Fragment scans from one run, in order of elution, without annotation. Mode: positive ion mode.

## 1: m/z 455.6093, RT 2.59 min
# m/z (Th),Relative
437.2293,9.9
332.0757,12.1
305.1618,9.0
298.0745,10.9
296.9979,10.6
255.0502,17.0
228.1102,9.3
216.0873,21.8
152.0555,100.0
136.0606,39.9
127.0568,10.6
126.0662,10.2
112.0510,15.7
110.0786,11.4

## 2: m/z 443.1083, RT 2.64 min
# m/z (Th),Relative
332.0747,13.1
292.0383,15.0
282.1767,15.0
242.1051,12.3
216.0903,18.5
207.0782,12.5
152.0562,67.2
137.0664,17.0
136.0627,100.0
118.0624,13.5
112.0503,22.0
97.0534,12.5
81.0392,13.5
80.9462,12.9

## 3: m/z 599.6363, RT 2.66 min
# m/z (Th),Relative
578.7488,11.7
492.0819,25.2
466.0150,14.3
460.0780,11.7
394.2025,12.9
332.0794,16.1
318.1313,12.5
244.1290,14.3
216.0894,37.4
152.0552,40.6
137.0693,22.9
136.0606,100.0
112.0488,58.4
89.1078,12.5

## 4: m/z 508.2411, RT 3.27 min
# m/z (Th),Relative
378.1252,27.0
377.1437,24.0
331.1928,18.1
298.1371,27.2
230.0763,17.5
218.1064,18.4
217.0976,20.2
201.1230,27.0
186.0581,21.1
133.0617,20.0
127.0905,19.0
120.0823,100.0
117.0644,17.2
84.0788,17.2

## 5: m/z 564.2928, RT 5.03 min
# m/z (Th),Relative
504.7733,18.0
504.2653,35.6
430.2995,27.8
414.2856,17.2
413.2984,29.8
412.2859,100.0
341.1090,16.0
338.2515,18.7
337.2507,36.1
241.1624,14.3
227.1367,19.2
187.1586,16.7
184.0732,17.4
159.0807,16.0

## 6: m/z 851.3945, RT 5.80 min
# m/z (Th),Relative
828.6869,5.8
808.0077,7.1
635.6298,5.7
588.7188,5.7
551.1537,6.1
461.0633,7.3
439.2070,5.9
438.1976,21.0
437.1912,100.0
417.2221,11.0
409.0607,5.6
366.1426,5.7
215.1357,6.2
142.9397,6.6

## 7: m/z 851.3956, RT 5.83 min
# m/z (Th),Relative
745.3844,10.8
495.9203,9.9
469.2940,11.2
440.2060,12.8
438.1945,16.8
437.1938,100.0
423.1771,11.2
387.2201,10.3
384.7944,11.4
348.0048,9.9
325.2719,11.0
229.0959,12.3
227.1295,10.8
204.0880,10.5

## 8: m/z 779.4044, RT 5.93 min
# m/z (Th),Relative
464.3686,11.0
453.1782,14.0
438.1996,8.4
423.1819,9.3
418.2013,10.0
401.1950,10.5
382.0549,8.6
339.6973,10.5
336.2003,8.9
321.2304,9.7
304.2304,38.2
303.2290,100.0
289.1174,9.3
142.9378,10.0

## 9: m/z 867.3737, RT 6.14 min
# m/z (Th),Relative
551.1490,3.1
514.2994,2.8
469.2043,3.4
455.1694,21.0
454.9247,3.0
454.7043,2.7
454.1685,30.8
453.1667,100.0
452.9469,2.7
452.2830,2.8
416.2198,2.8
255.9496,3.0
147.1125,2.8
119.0861,2.9

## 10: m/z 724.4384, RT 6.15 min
# m/z (Th),Relative
721.3349,6.1
510.2234,6.5
493.3745,7.5
453.1630,13.9
438.1994,26.2
437.1917,100.0
423.1874,5.7
387.2855,5.7
377.2100,6.8
360.0972,5.6
313.3353,5.7
311.1324,5.7
308.1173,6.0
307.2213,8.6

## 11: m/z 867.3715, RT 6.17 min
# m/z (Th),Relative
762.5623,1.7
551.1252,1.2
456.1672,3.9
455.1694,11.7
454.1708,31.9
453.2888,1.5
453.1679,100.0
452.7017,1.2
451.2142,1.2
451.1689,1.2
437.1946,7.6
435.9547,1.3
432.6614,1.6
119.0840,2.0

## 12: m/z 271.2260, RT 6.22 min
# m/z (Th),Relative
226.2499,20.0
191.0778,23.9
187.0946,23.2
186.0934,22.6
184.1164,23.5
183.0677,22.3
173.0826,22.3
172.0757,70.0
160.0743,24.8
159.0670,100.0
148.0905,20.3
138.1330,23.5
131.0610,25.5
120.0926,22.6

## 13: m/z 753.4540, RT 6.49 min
# m/z (Th),Relative
543.0870,9.8
445.4439,9.8
439.2786,10.5
438.1971,93.2
437.2553,14.2
437.1935,100.0
382.1794,10.2
340.2549,13.5
339.2496,20.5
339.0968,9.6
337.2379,14.7
337.1077,16.6
307.7024,11.9
184.0715,19.3

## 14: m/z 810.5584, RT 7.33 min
# m/z (Th),Relative
810.5513,22.4
551.5045,18.3
547.3532,18.8
527.2924,12.9
515.3220,12.5
482.3326,22.4
341.3066,12.4
308.2918,12.4
291.2354,13.9
185.0791,22.9
184.1028,19.3
184.0735,100.0
177.1089,17.3
133.0845,13.7

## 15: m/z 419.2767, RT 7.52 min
# m/z (Th),Relative
419.2755,100.0
371.2267,10.3
333.1712,8.4
326.3023,9.0
297.2863,8.5
288.1517,9.1
215.1417,8.5
207.1383,10.5
200.0928,8.4
175.1504,8.4
163.1507,9.1
135.0804,9.4
124.0856,12.2
109.0634,8.5

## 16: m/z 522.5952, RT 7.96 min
# m/z (Th),Relative
522.5930,100.0
425.4032,11.9
402.2986,11.2
321.2339,11.0
315.0612,12.6
313.2186,10.8
246.9571,16.0
221.0507,11.0
184.0753,23.1
139.0410,12.1
138.0934,11.0
133.0847,14.9
121.0661,10.8
105.0650,12.8

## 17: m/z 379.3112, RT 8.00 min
# m/z (Th),Relative
379.3104,100.0
377.3051,15.3
359.3417,18.6
310.3123,13.9
276.1618,12.4
239.1570,12.8
205.1745,15.3
203.1494,11.8
187.1497,12.8
182.0825,14.7
145.1014,12.8
137.1256,12.8
123.1197,11.4
89.0590,13.1

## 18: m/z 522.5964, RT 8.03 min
# m/z (Th),Relative
522.5971,100.0
412.3035,11.0
378.1949,11.9
375.2857,10.5
315.2165,10.9
309.1441,11.7
233.1517,10.7
195.2050,10.9
184.0768,23.3
125.0773,11.4
110.1059,10.1
104.1035,23.1
103.0556,10.3
93.0708,10.3

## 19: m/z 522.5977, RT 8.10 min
# m/z (Th),Relative
522.5992,100.0
520.6393,13.6
520.2448,13.3
519.4244,15.3
414.3931,13.8
346.8607,14.6
333.1857,18.0
287.1335,13.3
225.1183,14.8
224.1262,14.4
213.1636,13.8
205.0750,16.1
184.0724,19.7
177.1679,13.8

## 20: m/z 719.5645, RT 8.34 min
# m/z (Th),Relative
719.5733,5.1
579.5317,6.1
578.5208,7.1
577.5868,4.6
577.5145,15.9
364.2468,4.6
264.2620,5.3
235.1530,4.3
186.0785,4.3
185.0783,12.7
184.0730,100.0
151.1566,5.3
124.9993,4.3
77.9623,5.1

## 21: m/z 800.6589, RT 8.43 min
# m/z (Th),Relative
782.6537,6.5
662.6158,6.7
659.4355,4.9
620.5988,8.7
604.6080,11.7
603.5886,11.4
602.5873,15.8
590.5994,6.3
282.2770,6.3
265.2708,10.9
264.2670,27.0
252.2647,7.7
185.0780,7.8
184.0741,100.0

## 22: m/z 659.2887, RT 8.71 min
# m/z (Th),Relative
659.2903,100.0
639.3148,15.8
583.2541,15.9
521.5053,9.2
521.4155,10.0
520.5101,20.5
503.5022,10.0
372.3115,9.2
340.1595,9.2
333.2307,9.3
319.2602,12.4
163.1482,9.3
130.0965,9.0
119.0854,24.6

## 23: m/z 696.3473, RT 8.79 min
# m/z (Th),Relative
659.2867,100.0
638.3124,13.7
637.3051,24.4
582.2506,11.2
581.2440,41.0
553.5302,23.6
525.1852,11.2
393.2479,11.5
341.1718,10.2
338.1823,12.1
335.2570,10.2
301.1441,10.8
253.1810,10.4
184.0768,32.0

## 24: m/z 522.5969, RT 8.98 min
# m/z (Th),Relative
522.5973,100.0
520.6848,2.3
520.3984,1.9
474.3289,2.8
286.3142,2.7
271.3129,2.8
268.2646,2.0
265.2907,1.9
258.1454,1.9
247.1882,2.0
184.0732,2.8
140.0681,3.1
137.1326,1.9
85.0916,2.0

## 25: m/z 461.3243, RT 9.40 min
# m/z (Th),Relative
461.3225,100.0
459.3799,8.5
449.2701,8.7
443.4243,8.2
390.2030,9.1
345.1858,8.6
320.2374,9.1
266.1140,8.6
265.2003,8.2
259.8860,11.4
135.0804,8.1
124.0879,9.1
109.0638,9.3
83.0522,7.9

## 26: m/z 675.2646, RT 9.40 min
# m/z (Th),Relative
675.2614,100.0
673.5050,20.3
656.2856,14.3
599.2173,18.0
408.1403,24.6
407.1400,72.3
337.1440,13.4
335.1443,13.6
261.2626,13.4
250.2576,15.7
208.1380,13.6
184.0761,22.3
175.1523,13.0
107.0529,14.1

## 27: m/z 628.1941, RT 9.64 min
# m/z (Th),Relative
508.5452,15.6
430.0880,16.4
371.0986,34.7
359.0281,31.2
357.0680,22.2
356.0672,46.6
355.0700,100.0
341.0216,16.1
301.0585,15.5
299.0626,37.4
285.0083,21.1
281.0518,19.5
266.9958,15.5
223.0634,61.9

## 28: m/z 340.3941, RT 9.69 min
# m/z (Th),Relative
340.3942,100.0
320.1733,12.1
297.2931,13.0
256.2697,11.9
209.1802,13.4
199.0874,11.7
183.1092,12.6
125.0574,13.2
124.0945,12.6
119.1014,13.2
97.0672,11.7
86.0996,11.5
83.0866,13.7
83.0431,12.2

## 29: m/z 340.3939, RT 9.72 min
# m/z (Th),Relative
340.3935,100.0
299.3082,9.8
298.3049,17.4
259.2466,9.2
240.2308,13.1
214.0932,9.7
190.1612,10.3
188.1028,10.9
173.1376,11.8
165.1293,9.4
107.0850,8.6
105.0752,10.6
81.0660,9.8
47.0212,9.1

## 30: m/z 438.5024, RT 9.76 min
# m/z (Th),Relative
438.5026,100.0
436.3243,7.1
378.2066,8.1
249.2272,6.8
245.2297,8.6
241.2090,13.4
226.2458,8.9
181.0492,7.2
165.1626,7.5
137.1327,8.6
121.1003,7.2
101.0715,8.8
97.1063,7.3
96.0886,6.8

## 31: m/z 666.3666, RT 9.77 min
# m/z (Th),Relative
664.4888,27.4
663.4804,17.6
622.3164,35.8
621.3051,100.0
565.2457,20.4
524.4970,43.3
523.4918,18.4
519.4767,17.6
509.1814,34.7
367.3169,20.1
335.1752,20.9
321.2346,31.3
264.2707,21.2
223.0514,17.7

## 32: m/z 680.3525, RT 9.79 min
# m/z (Th),Relative
677.5224,15.1
676.5179,12.1
643.2902,100.0
622.3185,15.8
621.3090,58.9
566.2516,17.6
565.2496,36.5
510.1860,19.1
509.1826,84.7
335.1777,31.7
280.1150,12.7
279.1161,32.6
271.2049,19.6
223.0541,16.2

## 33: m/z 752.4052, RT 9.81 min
# m/z (Th),Relative
623.3135,13.2
622.3033,14.6
621.3107,33.8
613.5569,11.1
609.5338,15.0
509.1857,11.2
454.4860,15.7
362.2838,14.5
361.2757,20.3
185.0747,17.3
184.0741,100.0
132.1020,30.1
130.1573,10.1
130.0989,19.8

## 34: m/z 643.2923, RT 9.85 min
# m/z (Th),Relative
643.2919,100.0
623.3141,1.8
567.2457,2.2
566.2495,2.2
511.1985,2.3
510.1925,2.4
509.5423,2.5
491.3986,1.9
337.1814,1.8
279.1145,2.0
272.2090,2.4
264.2735,1.8
184.0723,3.0
148.0889,2.0

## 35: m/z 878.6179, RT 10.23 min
# m/z (Th),Relative
698.5519,43.4
689.6442,15.7
537.5024,44.9
536.5853,18.4
536.5001,100.0
522.5974,16.5
520.4995,17.2
519.4920,16.3
518.4901,59.8
507.4959,22.0
506.4899,19.4
272.2598,17.0
264.2706,29.6
184.0737,58.0

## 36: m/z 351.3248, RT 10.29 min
# m/z (Th),Relative
295.1410,36.3
284.3411,38.6
284.2953,100.0
264.2665,59.1
228.2306,38.0
211.0963,42.7
205.1546,39.8
189.1219,35.7
170.9319,36.8
169.1252,39.8
133.0994,36.3
126.0373,41.5
124.9986,69.6
109.0641,39.2

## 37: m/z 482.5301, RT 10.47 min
# m/z (Th),Relative
482.5300,100.0
480.5504,61.7
465.5235,5.3
464.5212,10.6
286.3091,3.5
283.3179,3.3
282.3174,4.5
258.2798,8.0
255.2877,5.6
254.2854,19.7
242.2814,4.4
227.2576,5.5
226.2531,6.8
85.1022,5.3

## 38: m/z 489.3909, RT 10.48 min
# m/z (Th),Relative
489.3945,50.4
487.4130,100.0
486.4585,60.9
402.3746,51.2
365.3597,56.9
351.2206,52.0
242.2474,74.8
237.2276,57.7
235.1398,63.4
153.1305,52.8
133.0687,59.3
125.0980,49.6
109.1028,48.0
106.0679,76.4

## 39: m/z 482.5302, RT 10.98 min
# m/z (Th),Relative
482.5300,100.0
480.5514,68.0
465.5231,7.6
464.5222,19.8
308.3411,4.0
291.2985,4.0
282.3165,5.8
258.2794,9.7
255.2884,11.3
254.2828,18.1
230.2443,4.0
226.2535,6.9
97.1025,3.8
85.1009,9.5

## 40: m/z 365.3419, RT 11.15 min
# m/z (Th),Relative
363.3321,80.4
363.2847,77.3
363.2575,100.0
345.0123,67.0
269.2818,60.8
213.1579,61.9
161.0956,64.9
149.0696,62.9
146.0009,74.2
137.1002,71.1
125.0041,58.7
113.0572,69.1
107.0838,64.9
95.0876,82.5

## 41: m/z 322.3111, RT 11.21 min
# m/z (Th),Relative
322.3096,100.0
280.1766,10.8
251.1449,8.4
223.1450,8.8
219.1102,9.1
197.0980,8.4
194.1953,8.0
179.1151,8.3
177.1466,8.4
141.1372,8.4
139.1160,10.8
138.0980,11.8
106.0719,10.1
84.0769,11.1

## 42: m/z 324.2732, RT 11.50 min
# m/z (Th),Relative
324.2687,100.0
296.2895,10.0
282.3034,12.5
243.8835,11.8
242.1668,9.8
235.2080,10.5
214.1164,11.8
213.9971,12.7
210.1356,9.8
151.0784,10.2
133.1030,13.8
114.0897,11.1
112.0173,12.0
105.0671,11.6

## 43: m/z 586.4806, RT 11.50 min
# m/z (Th),Relative
586.4775,100.0
584.6052,15.3
584.4579,10.7
550.8409,11.8
523.4502,10.0
469.2601,10.5
334.1907,10.7
308.2948,31.9
307.3138,10.4
293.1364,9.9
221.2251,9.9
197.1483,10.2
166.0886,14.8
151.0711,10.2

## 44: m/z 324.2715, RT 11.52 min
# m/z (Th),Relative
324.2714,100.0
316.1735,12.9
282.3165,14.2
280.1464,12.4
264.1130,13.8
241.1098,12.7
213.1167,13.1
188.1597,17.3
182.1042,16.7
149.0256,12.7
127.0749,12.4
110.0598,14.0
101.0254,13.5
98.0073,17.1

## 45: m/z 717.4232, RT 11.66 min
# m/z (Th),Relative
717.4326,24.1
715.6016,20.0
579.5378,11.2
577.5209,10.5
575.4896,10.3
498.2814,25.4
497.2795,58.1
441.2209,13.9
193.1552,9.7
185.0776,13.2
184.0737,100.0
165.1082,11.4
151.1086,13.9
109.1007,10.1

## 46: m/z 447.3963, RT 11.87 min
# m/z (Th),Relative
445.4510,66.2
445.2386,60.9
401.3550,39.1
401.2116,47.7
368.3031,39.1
327.2694,40.4
279.1932,40.4
214.2565,45.0
165.0888,100.0
149.0965,40.4
138.0516,39.7
116.0688,41.7
109.0885,37.7
109.0594,45.0

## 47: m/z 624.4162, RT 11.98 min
# m/z (Th),Relative
608.3976,15.2
607.3933,31.0
579.5245,14.0
553.3284,16.0
552.3323,12.1
551.3295,37.0
496.2740,14.7
495.2664,100.0
439.2057,18.4
421.4112,12.0
351.3028,15.2
308.3342,17.5
282.3132,16.1
124.0901,10.6

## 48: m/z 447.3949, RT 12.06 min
# m/z (Th),Relative
445.4529,100.0
445.4038,76.4
445.3236,74.6
409.3896,60.0
349.2183,55.5
319.2697,59.1
279.2785,63.6
200.2047,54.5
191.1049,67.3
167.0529,54.5
152.0276,59.1
149.1323,94.5
137.1336,60.0
104.0424,68.2

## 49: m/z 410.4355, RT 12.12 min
# m/z (Th),Relative
410.4387,100.0
368.3831,19.9
367.1823,14.7
311.2907,14.7
284.2947,14.7
280.2998,14.7
198.0708,15.2
194.1043,13.4
159.1212,16.1
158.1628,18.8
112.1157,16.1
101.0736,17.2
95.0857,14.3
93.0671,15.0

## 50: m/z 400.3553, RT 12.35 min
# m/z (Th),Relative
400.3572,100.0
398.3369,6.9
363.2307,9.5
204.0995,7.3
188.1025,6.8
156.1037,7.2
143.1682,8.8
133.1052,11.4
129.0724,7.8
124.0943,7.7
121.1076,7.3
114.0896,7.2
109.0985,6.9
86.0930,8.1

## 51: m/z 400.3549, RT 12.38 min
# m/z (Th),Relative
400.3568,100.0
398.4326,8.7
385.3260,10.5
321.1378,8.7
319.2668,8.6
296.2930,12.2
275.2444,10.5
259.1906,16.6
199.0733,8.7
172.1357,8.3
168.1727,8.7
120.0425,8.6
116.0729,9.0
106.0699,8.6

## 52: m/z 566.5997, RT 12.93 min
# m/z (Th),Relative
564.6182,35.7
564.5177,100.0
520.5782,21.2
510.5502,12.9
282.3165,16.0
264.2680,32.8
252.2725,18.8
250.2545,19.4
242.2475,11.4
179.1818,11.4
163.0974,11.7
139.1115,12.7
124.8374,11.5
101.0704,20.9

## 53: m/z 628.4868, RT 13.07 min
# m/z (Th),Relative
626.6654,17.6
562.5024,16.2
561.4985,75.5
560.4985,100.0
537.3253,14.1
339.2905,15.7
285.1225,15.7
264.2697,22.6
189.1127,15.7
135.0987,15.2
133.0846,14.5
124.0870,27.6
101.0694,15.0
95.0623,16.0

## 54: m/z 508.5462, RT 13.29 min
# m/z (Th),Relative
508.5431,100.0
424.9150,14.8
386.8411,12.5
350.8629,13.5
282.3303,13.5
257.2648,12.3
225.1391,14.6
222.0834,13.1
215.9616,13.1
209.0479,14.4
184.1246,14.2
139.1536,12.7
111.1135,12.9
103.0959,18.1

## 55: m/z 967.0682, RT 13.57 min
# m/z (Th),Relative
924.0269,14.0
923.0170,32.3
922.4264,10.1
922.0084,100.0
912.6037,8.6
848.3256,11.3
847.1160,10.4
803.5421,10.3
793.7676,8.6
411.2787,9.6
228.9307,9.6
228.0683,9.1
221.0860,8.7
136.0615,8.7

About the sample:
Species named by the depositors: Pseudomonas aeruginosa group
MS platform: maXis
This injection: setting: pH 7.5; health: cystic fibrosis; material: sputum culture in artificial CF medium
Title: WinCF pH Experiments
